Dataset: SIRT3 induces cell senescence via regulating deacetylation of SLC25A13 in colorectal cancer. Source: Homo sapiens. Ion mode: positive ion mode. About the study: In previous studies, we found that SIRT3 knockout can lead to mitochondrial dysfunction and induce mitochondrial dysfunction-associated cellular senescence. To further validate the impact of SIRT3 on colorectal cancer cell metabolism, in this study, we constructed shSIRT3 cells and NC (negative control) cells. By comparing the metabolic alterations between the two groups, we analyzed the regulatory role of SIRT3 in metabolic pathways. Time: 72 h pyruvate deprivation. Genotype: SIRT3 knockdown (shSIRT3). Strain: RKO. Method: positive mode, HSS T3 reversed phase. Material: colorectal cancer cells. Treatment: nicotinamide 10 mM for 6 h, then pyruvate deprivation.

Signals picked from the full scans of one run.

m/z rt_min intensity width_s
132.0346 13.64 9.7e5 4
215.9785 13.64 7.8e5 13
318.8847 13.64 7.6e5 10
119.5226 13.64 4.0e5 3
172.9555 13.65 3.2e6 19
299.9109 13.65 1.3e6 15
154.9833 13.65 1.2e6 12
167.9978 13.65 9.2e5 19
188.5109 13.65 3.7e5 9
197.9790 13.65 2.8e5 8
127.0385 13.67 3.0e6 15
154.9843 13.68 6.2e5 10
276.8952 13.68 6.1e5 16
191.0003 13.70 3.3e5 4
241.0006 13.71 1.5e6 17
294.8612 13.71 3.3e5 13
193.9883 13.71 2.7e5 16
199.9743 13.73 3.5e6 16
225.0283 13.73 3.5e5 10
109.9830 13.73 3.4e5 13
99.0804 13.74 1.4e6 21
184.0021 13.74 4.4e5 11
110.0164 13.76 8.1e5 15
108.0681 13.77 3.9e5 16
399.8356 13.77 2.8e5 12
420.0390 13.78 2.8e5 11
138.4793 13.80 3.4e5 16
281.9118 13.81 5.3e5 9
286.8800 13.81 3.0e5 5
243.0371 13.81 2.8e5 33
283.9087 13.83 2.3e6 8
280.9139 13.83 2.1e6 9
258.8851 13.83 1.9e6 5
284.9083 13.83 1.6e6 7
241.8823 13.83 1.6e6 9
354.8391 13.83 1.3e6 5
254.9140 13.83 9.8e5 9
266.9366 13.83 9.3e5 6
353.8309 13.83 7.5e5 4
286.9046 13.83 5.0e5 8
295.9403 13.83 4.4e5 8
259.8930 13.83 4.2e5 5
325.9355 13.83 4.2e5 7
271.9166 13.83 3.9e5 10
425.7601 13.83 3.1e5 5
300.9318 13.83 2.7e5 7
242.8824 13.83 2.6e5 3
102.0549 13.84 2.0e6 22
115.9637 13.84 1.2e6 4
253.9062 13.84 4.4e5 7
120.0252 13.86 1.2e6 5
227.9816 13.88 1.9e6 52
109.5239 13.89 5.1e5 14
111.9842 13.90 1.1e6 49
328.9135 13.90 3.8e5 15
143.0389 13.93 1.0e6 38
633.9494 13.93 4.8e5 13
118.0860 13.97 2.7e6 20
405.0072 13.97 3.7e5 22
197.9916 13.98 9.8e5 45
294.8613 13.98 3.6e5 35
276.8952 14.01 6.5e5 37
217.9973 14.01 4.1e5 35
115.0170 14.02 3.6e5 26
184.0021 14.02 2.8e5 23
169.9968 14.06 1.1e6 41
172.9956 14.07 6.4e5 47
172.9923 14.07 2.8e5 34
214.0388 14.09 4.9e5 43
210.9317 14.24 2.7e5 30
99.5123 14.45 1.4e6 55
